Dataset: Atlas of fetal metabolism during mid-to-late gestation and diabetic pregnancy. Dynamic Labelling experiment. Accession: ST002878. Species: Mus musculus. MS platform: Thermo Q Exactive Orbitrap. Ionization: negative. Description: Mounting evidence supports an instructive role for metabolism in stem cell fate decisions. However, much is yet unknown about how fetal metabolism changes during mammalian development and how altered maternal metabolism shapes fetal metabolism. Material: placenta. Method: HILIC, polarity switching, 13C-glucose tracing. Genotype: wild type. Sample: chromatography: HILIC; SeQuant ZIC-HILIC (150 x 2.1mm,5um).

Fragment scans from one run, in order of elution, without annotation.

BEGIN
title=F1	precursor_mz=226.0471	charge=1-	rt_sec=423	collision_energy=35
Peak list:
73.0279 / 8.42
78.9575 / 100.00
96.9680 / 16.86
111.0068 / 9.47
112.0503 / 13.81
112.9865 / 18.97
135.8295 / 7.88
149.0339 / 8.86
152.0097 / 8.34
152.9943 / 14.88
153.0131 / 7.80
153.9976 / 13.64
171.0049 / 30.40
172.0074 / 13.32
END

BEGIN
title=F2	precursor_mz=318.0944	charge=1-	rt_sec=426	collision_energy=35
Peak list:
60.9916 / 29.47
78.9575 / 46.29
96.9681 / 8.38
124.9994 / 35.57
152.9941 / 27.64
167.0101 / 5.00
171.0049 / 100.00
181.0255 / 5.19
182.0571 / 13.93
197.0205 / 30.32
226.0477 / 11.74
END

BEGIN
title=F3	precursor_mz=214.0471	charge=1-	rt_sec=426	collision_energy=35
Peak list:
78.9575 / 73.29
140.0102 / 100.00
152.9942 / 23.82
214.0472 / 35.21
END

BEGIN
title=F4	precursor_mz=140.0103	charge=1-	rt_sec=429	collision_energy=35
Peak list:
73.0280 / 21.34
78.9575 / 100.00
140.0115 / 4.75
END

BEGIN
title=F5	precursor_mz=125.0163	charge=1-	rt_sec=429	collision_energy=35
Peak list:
57.9742 / 6.80
78.9575 / 5.74
98.0054 / 100.00
125.0163 / 31.81
END

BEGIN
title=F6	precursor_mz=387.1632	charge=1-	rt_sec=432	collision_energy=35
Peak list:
88.0388 / 100.00
130.0606 / 26.17
242.0787 / 4.36
END

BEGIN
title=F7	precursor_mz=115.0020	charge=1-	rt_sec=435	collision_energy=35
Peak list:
59.0123 / 6.84
71.0123 / 100.00
72.0156 / 6.72
87.0074 / 7.87
115.0020 / 14.76
END

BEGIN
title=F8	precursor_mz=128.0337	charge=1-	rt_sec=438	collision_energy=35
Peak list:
57.9645 / 0.50
82.0282 / 1.92
84.0437 / 1.15
128.0337 / 100.00
END

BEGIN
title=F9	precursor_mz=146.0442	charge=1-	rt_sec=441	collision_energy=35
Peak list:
102.0545 / 100.00
128.0337 / 52.54
146.0442 / 38.09
END

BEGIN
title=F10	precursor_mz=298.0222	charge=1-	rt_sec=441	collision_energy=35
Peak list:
78.9575 / 100.00
96.9680 / 15.55
122.9835 / 11.41
126.0016 / 9.36
154.0100 / 10.13
END

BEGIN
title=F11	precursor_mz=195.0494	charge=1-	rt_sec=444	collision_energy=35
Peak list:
59.0125 / 5.56
71.0121 / 5.90
72.9915 / 8.94
75.0072 / 100.00
78.9575 / 69.19
85.0278 / 7.21
87.0071 / 10.39
89.0230 / 18.02
99.0070 / 10.47
129.0177 / 30.13
159.0277 / 16.28
177.0393 / 15.42
195.0493 / 73.05
END

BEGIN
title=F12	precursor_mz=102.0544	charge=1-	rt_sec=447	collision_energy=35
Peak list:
54.0372 / 1.01
56.9403 / 1.08
78.0941 / 1.18
78.9220 / 1.02
84.0440 / 1.38
102.0545 / 100.00
END

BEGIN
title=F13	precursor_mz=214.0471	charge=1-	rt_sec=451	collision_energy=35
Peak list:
78.9575 / 73.88
140.0102 / 100.00
152.9942 / 23.24
214.0472 / 35.74
END

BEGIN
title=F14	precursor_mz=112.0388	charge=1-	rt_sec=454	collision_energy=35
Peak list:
68.0490 / 100.00
70.0283 / 9.10
78.9574 / 15.50
84.0438 / 29.72
112.0389 / 14.99
END

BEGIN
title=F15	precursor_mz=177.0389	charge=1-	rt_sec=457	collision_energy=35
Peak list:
69.1525 / 72.36
71.0123 / 61.82
85.8208 / 70.80
89.3606 / 65.14
100.7741 / 100.00
103.2858 / 77.93
129.7862 / 84.42
END

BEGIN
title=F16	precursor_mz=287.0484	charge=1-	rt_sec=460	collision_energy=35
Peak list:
88.0388 / 15.21
115.0022 / 6.32
132.0286 / 100.00
END

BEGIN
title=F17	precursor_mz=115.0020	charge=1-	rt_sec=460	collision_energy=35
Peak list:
59.0123 / 6.87
71.0123 / 100.00
71.0486 / 6.80
72.0155 / 7.15
87.0071 / 6.97
115.0021 / 12.44
END

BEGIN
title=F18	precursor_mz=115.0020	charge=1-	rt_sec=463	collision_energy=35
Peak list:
73.0279 / 100.00
99.0071 / 9.96
END

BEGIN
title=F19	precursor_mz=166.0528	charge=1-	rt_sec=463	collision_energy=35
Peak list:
79.9557 / 43.04
80.9637 / 2.85
124.0058 / 56.79
149.0009 / 4.55
166.0526 / 100.00
END

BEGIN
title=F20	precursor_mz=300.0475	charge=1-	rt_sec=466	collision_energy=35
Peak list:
78.9575 / 100.00
96.9680 / 32.37
300.0485 / 4.61
END

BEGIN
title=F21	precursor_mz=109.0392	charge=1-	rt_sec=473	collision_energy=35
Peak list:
55.9407 / 5.55
67.0174 / 7.68
78.9575 / 100.00
83.0122 / 31.91
END

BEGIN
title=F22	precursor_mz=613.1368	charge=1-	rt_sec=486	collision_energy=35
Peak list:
78.9575 / 100.00
96.9681 / 54.39
138.9785 / 8.01
210.9993 / 5.36
322.0431 / 58.84
END

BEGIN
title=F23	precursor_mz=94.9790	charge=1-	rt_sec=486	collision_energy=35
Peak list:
76.9685 / 100.00
94.9790 / 54.20
END

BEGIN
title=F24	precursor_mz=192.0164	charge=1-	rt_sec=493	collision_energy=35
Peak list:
59.0123 / 33.03
71.0123 / 63.13
72.9916 / 100.00
73.0282 / 11.43
78.9575 / 56.20
85.0279 / 62.01
89.0227 / 29.76
95.0122 / 12.30
99.0076 / 8.70
101.0228 / 39.67
103.0022 / 19.54
113.0156 / 10.38
113.0228 / 73.05
133.0127 / 10.49
END

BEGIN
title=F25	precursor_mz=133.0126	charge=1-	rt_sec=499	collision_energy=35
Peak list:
71.0123 / 44.04
72.9916 / 9.44
89.0229 / 6.87
115.0021 / 100.00
133.0126 / 37.94
END

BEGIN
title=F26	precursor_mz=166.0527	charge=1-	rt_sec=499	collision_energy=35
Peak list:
79.9558 / 35.91
80.9636 / 2.69
166.0528 / 100.00
END

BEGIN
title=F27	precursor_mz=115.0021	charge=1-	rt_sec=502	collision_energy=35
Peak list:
71.0123 / 100.00
115.0020 / 12.59
END

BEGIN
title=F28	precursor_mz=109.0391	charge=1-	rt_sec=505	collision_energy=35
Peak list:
75.7657 / 28.76
78.9573 / 100.00
91.1852 / 30.88
END

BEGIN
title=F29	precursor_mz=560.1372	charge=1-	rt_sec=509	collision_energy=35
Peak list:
96.0075 / 18.49
96.9584 / 17.02
101.0228 / 7.68
113.0340 / 91.55
153.0650 / 7.42
179.0445 / 28.66
196.0713 / 100.00
197.0558 / 15.12
205.0699 / 12.10
214.0819 / 61.82
225.0063 / 58.30
285.0269 / 14.26
345.0482 / 35.79
348.1282 / 12.31
END

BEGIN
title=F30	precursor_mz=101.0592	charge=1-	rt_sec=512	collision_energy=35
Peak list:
56.9944 / 9.77
58.9949 / 1.37
60.9916 / 4.90
71.0123 / 1.82
83.0749 / 1.29
101.0592 / 100.00
END

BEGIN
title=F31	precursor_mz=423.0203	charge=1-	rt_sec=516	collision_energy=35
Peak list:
53.0092 / 5.13
78.9576 / 18.86
93.0961 / 6.62
93.8895 / 6.38
99.0071 / 32.76
129.9268 / 7.63
140.0098 / 16.99
161.0246 / 23.40
182.9397 / 6.89
279.0515 / 100.00
307.0475 / 33.40
END

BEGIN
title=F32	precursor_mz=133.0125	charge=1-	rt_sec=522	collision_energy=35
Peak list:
71.0123 / 40.36
72.9915 / 9.67
89.0228 / 8.04
115.0021 / 100.00
133.0126 / 39.48
END

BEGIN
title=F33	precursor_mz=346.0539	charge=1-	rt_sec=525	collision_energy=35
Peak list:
78.9575 / 100.00
96.9680 / 42.26
128.0339 / 12.38
134.0450 / 14.82
155.0451 / 13.95
211.9579 / 13.22
225.1430 / 12.18
245.8736 / 14.64
278.7628 / 12.09
END

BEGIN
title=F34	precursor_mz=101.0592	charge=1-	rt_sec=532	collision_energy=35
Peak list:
59.0123 / 100.00
59.0276 / 52.54
59.9947 / 58.40
65.9051 / 46.68
69.0751 / 51.51
END

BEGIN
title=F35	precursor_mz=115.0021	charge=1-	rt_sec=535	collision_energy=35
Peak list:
71.0123 / 100.00
71.0486 / 14.66
87.0548 / 4.03
115.0019 / 11.44
END

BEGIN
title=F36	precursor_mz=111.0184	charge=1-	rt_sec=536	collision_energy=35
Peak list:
68.0126 / 2.83
78.9577 / 6.88
83.0125 / 9.58
85.1047 / 2.71
111.0184 / 100.00
END

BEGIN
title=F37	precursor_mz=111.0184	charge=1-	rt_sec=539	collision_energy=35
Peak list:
53.1817 / 8.92
53.3670 / 10.30
55.8464 / 7.98
68.9942 / 100.00
69.0329 / 22.05
76.3828 / 9.70
85.0279 / 42.46
87.8405 / 10.60
91.1862 / 13.84
END

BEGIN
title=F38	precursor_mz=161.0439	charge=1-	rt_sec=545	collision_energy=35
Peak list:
56.9943 / 100.00
58.9164 / 11.11
67.9886 / 10.27
93.0085 / 10.51
96.9648 / 74.76
121.0505 / 19.54
122.9660 / 73.68
140.9767 / 81.88
END

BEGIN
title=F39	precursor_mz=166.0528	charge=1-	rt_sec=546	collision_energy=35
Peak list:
79.9558 / 37.21
80.9636 / 3.31
166.0528 / 100.00
END

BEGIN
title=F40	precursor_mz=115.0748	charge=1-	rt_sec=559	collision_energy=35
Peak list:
54.9552 / 5.69
71.0123 / 61.77
71.0487 / 22.45
80.0164 / 6.09
115.0748 / 100.00
END

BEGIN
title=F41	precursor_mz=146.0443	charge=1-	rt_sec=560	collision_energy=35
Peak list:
102.0544 / 100.00
128.0337 / 49.07
146.0441 / 38.40
END

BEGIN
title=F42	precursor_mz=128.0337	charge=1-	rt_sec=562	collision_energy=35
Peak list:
75.0816 / 1.40
79.9557 / 2.52
82.0283 / 3.49
86.0597 / 1.56
116.8726 / 1.78
128.0337 / 100.00
END

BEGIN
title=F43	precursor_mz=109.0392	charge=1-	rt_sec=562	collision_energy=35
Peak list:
65.6212 / 35.11
78.9575 / 71.92
83.0126 / 100.00
91.1875 / 54.59
94.1291 / 46.58
END

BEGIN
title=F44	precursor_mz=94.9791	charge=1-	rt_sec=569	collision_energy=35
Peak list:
76.9685 / 100.00
94.9791 / 55.27
END

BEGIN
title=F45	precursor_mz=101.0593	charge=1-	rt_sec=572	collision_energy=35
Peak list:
58.0270 / 94.82
58.2212 / 78.54
58.9166 / 79.91
69.1802 / 100.00
73.4340 / 87.39
END

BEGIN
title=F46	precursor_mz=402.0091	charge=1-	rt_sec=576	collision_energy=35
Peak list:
78.9575 / 100.00
110.0344 / 14.32
158.9238 / 45.24
272.9568 / 5.89
383.9981 / 8.06
END

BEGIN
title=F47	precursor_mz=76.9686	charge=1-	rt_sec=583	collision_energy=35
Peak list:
59.9658 / 0.71
76.9685 / 100.00
END

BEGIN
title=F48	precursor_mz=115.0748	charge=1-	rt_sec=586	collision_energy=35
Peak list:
66.0346 / 7.55
71.0123 / 63.48
71.0488 / 27.08
87.0070 / 11.12
115.0747 / 100.00
END

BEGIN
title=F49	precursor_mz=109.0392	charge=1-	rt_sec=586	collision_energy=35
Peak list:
52.5833 / 37.26
56.6180 / 49.61
57.1249 / 40.82
61.2481 / 38.70
79.1233 / 46.70
83.0122 / 100.00
101.0106 / 43.31
END

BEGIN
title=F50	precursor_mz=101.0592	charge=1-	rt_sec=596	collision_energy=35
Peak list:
51.2490 / 39.16
51.3729 / 38.96
59.0123 / 100.00
70.1647 / 39.60
82.6963 / 52.83
83.6997 / 48.12
91.2433 / 57.52
94.0401 / 46.04
END

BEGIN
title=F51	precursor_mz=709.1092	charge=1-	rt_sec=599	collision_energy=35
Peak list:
77.9366 / 11.43
83.9928 / 12.51
96.9587 / 100.00
128.0337 / 26.34
143.0444 / 41.70
179.0442 / 12.05
220.1617 / 13.09
233.2922 / 13.12
272.0874 / 24.84
306.0758 / 34.55
END

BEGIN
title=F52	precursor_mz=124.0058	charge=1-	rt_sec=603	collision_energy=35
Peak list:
79.9559 / 43.14
82.0397 / 3.75
124.0059 / 100.00
END

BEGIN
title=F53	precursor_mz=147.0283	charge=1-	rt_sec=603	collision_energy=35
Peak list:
59.0122 / 37.74
71.8804 / 26.78
72.9914 / 38.26
78.0350 / 30.18
85.0278 / 49.00
87.0068 / 59.28
129.0173 / 62.45
147.0272 / 100.00
END

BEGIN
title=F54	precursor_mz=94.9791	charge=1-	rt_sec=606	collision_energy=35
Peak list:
76.9685 / 100.00
94.9791 / 56.01
END

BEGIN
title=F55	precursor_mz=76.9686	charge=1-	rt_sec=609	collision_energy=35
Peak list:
59.9658 / 0.71
76.9685 / 100.00
END

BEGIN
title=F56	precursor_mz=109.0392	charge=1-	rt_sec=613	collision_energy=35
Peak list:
57.9038 / 52.05
70.9827 / 54.49
83.0123 / 100.00
92.8945 / 52.78
100.9922 / 58.74
END

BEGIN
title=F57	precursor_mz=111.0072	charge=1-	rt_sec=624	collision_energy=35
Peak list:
52.2477 / 9.08
55.5749 / 11.32
57.0268 / 10.16
58.6842 / 10.75
68.9942 / 100.00
74.3097 / 12.20
91.4380 / 12.05
94.9790 / 21.66
104.5652 / 13.66
END

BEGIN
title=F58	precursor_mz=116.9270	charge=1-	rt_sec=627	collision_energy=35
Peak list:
73.0279 / 4.39
99.9243 / 23.13
116.9270 / 100.00
END

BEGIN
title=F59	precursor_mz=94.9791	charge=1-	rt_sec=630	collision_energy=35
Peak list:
76.9685 / 100.00
94.9791 / 55.32
END

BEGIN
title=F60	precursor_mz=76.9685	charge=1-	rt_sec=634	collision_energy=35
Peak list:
59.9658 / 0.70
76.9685 / 100.00
END

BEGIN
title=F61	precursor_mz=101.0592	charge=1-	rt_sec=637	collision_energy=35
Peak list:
56.9943 / 6.85
57.0331 / 8.84
60.9916 / 4.75
91.9653 / 1.25
101.0592 / 100.00
END

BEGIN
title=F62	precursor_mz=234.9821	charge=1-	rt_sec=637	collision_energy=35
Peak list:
86.9684 / 20.64
97.0254 / 7.05
126.9995 / 19.48
148.9816 / 100.00
150.9994 / 5.38
162.9971 / 9.42
166.9919 / 4.32
172.9816 / 4.02
190.9920 / 4.28
192.9716 / 6.10
220.1465 / 9.32
END

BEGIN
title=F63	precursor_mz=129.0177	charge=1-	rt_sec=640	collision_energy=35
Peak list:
58.9924 / 16.20
68.9942 / 16.16
85.0279 / 100.00
129.0175 / 7.35
END

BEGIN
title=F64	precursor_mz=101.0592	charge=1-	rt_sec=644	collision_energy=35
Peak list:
64.9316 / 77.29
73.2682 / 100.00
91.1868 / 84.86
99.0137 / 78.37
END

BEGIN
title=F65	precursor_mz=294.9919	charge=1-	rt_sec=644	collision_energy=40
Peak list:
111.0072 / 100.00
154.9970 / 9.80
188.9378 / 10.24
206.9483 / 6.65
END

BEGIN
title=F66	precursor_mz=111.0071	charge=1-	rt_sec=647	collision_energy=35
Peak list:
67.0174 / 45.26
83.0123 / 2.33
111.0072 / 100.00
END

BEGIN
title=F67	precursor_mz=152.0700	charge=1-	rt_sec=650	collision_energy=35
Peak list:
55.9631 / 74.66
77.0940 / 86.52
152.0697 / 100.00
END

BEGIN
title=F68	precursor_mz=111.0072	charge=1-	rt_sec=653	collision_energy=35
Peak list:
54.9002 / 8.61
57.0408 / 9.59
68.9942 / 100.00
76.9080 / 11.06
94.9791 / 13.31
END

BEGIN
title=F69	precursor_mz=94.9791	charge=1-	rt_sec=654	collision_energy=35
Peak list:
76.9685 / 100.00
94.9791 / 56.69
END

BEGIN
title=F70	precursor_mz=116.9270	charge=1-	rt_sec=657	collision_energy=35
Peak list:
73.0279 / 2.35
99.9242 / 21.04
116.9269 / 100.00
END

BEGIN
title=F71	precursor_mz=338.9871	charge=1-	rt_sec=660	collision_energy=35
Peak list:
78.9575 / 29.15
96.9681 / 100.00
138.9786 / 5.48
150.9786 / 4.38
158.9240 / 7.29
176.9345 / 6.91
241.0108 / 9.01
END

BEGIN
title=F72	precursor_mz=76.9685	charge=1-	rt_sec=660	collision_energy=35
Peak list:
59.9658 / 0.73
76.9685 / 100.00
END

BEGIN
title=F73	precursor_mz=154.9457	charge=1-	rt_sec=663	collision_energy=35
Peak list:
59.9003 / 0.73
76.9685 / 1.17
83.0124 / 1.80
105.1452 / 0.95
111.0072 / 2.55
136.9351 / 0.88
154.9460 / 100.00
END

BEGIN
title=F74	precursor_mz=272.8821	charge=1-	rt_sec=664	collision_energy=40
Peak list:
116.9269 / 100.00
END

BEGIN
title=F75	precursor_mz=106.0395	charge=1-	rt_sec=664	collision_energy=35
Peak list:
64.0177 / 9.20
65.0130 / 12.60
106.0395 / 100.00
END

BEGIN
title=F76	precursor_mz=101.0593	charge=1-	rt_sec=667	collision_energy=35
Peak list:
56.9943 / 8.57
60.9916 / 5.50
65.0696 / 1.19
101.0592 / 100.00
END

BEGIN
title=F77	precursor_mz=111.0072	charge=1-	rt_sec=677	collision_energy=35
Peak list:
68.9942 / 100.00
85.0280 / 39.06
89.0942 / 9.53
94.9791 / 12.01
104.1243 / 15.20
END

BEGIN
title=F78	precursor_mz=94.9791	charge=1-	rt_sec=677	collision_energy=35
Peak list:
76.9685 / 100.00
94.9790 / 54.10
END

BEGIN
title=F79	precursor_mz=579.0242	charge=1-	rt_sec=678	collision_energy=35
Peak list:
78.9575 / 95.85
96.9681 / 32.50
111.0184 / 66.85
138.9781 / 4.15
158.9239 / 100.00
192.9889 / 9.00
210.9995 / 5.64
254.9894 / 21.35
272.9560 / 30.96
290.9667 / 5.32
305.0161 / 15.14
323.0275 / 19.96
384.9834 / 22.96
402.9936 / 36.91
END

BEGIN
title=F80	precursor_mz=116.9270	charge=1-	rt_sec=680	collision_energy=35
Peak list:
73.0279 / 0.87
99.9242 / 20.24
116.9269 / 100.00
END

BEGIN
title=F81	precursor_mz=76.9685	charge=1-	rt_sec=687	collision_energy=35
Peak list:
59.9658 / 0.58
76.9685 / 100.00
END

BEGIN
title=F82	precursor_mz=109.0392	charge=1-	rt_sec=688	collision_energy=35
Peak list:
54.0016 / 73.49
67.0173 / 100.00
67.1761 / 71.19
67.3547 / 64.36
71.0122 / 73.49
74.1641 / 81.40
75.5025 / 77.10
102.7907 / 79.35
END

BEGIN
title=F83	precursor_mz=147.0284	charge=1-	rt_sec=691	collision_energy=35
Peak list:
61.9869 / 57.18
85.0279 / 80.47
87.0074 / 92.53
147.0274 / 100.00
END

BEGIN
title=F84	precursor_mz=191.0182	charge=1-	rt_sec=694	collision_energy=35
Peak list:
85.0279 / 31.30
87.0072 / 55.71
111.0072 / 100.00
129.0175 / 5.51
191.0183 / 7.99
END

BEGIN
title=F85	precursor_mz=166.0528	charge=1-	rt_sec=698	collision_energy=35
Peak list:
79.9558 / 36.35
80.9636 / 3.12
166.0528 / 100.00
END

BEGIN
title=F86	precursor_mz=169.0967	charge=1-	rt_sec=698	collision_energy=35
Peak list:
68.0124 / 3.46
71.0121 / 6.71
78.9574 / 11.49
96.9679 / 6.32
109.9632 / 3.17
125.0955 / 6.74
169.0967 / 100.00
END

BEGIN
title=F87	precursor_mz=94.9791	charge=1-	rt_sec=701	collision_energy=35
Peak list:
76.9685 / 100.00
94.9790 / 53.61
END

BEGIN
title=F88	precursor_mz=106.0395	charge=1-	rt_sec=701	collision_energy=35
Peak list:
64.0177 / 8.00
65.0130 / 15.82
88.9196 / 2.14
106.0395 / 100.00
END

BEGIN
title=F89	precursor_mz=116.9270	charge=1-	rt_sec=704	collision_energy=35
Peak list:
73.0279 / 1.30
99.9242 / 21.15
116.9269 / 100.00
END

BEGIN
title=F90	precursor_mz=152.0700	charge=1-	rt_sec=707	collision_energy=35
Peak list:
54.4246 / 76.11
55.5871 / 63.78
56.6983 / 67.09
60.1004 / 80.03
69.7401 / 84.70
74.4222 / 83.00
91.1876 / 94.42
149.4044 / 85.57
152.0699 / 100.00
END

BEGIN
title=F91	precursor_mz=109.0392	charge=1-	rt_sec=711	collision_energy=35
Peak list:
53.7503 / 49.00
67.0171 / 78.81
78.6194 / 51.37
80.2103 / 50.44
83.0124 / 63.23
91.1842 / 100.00
101.1871 / 59.42
END
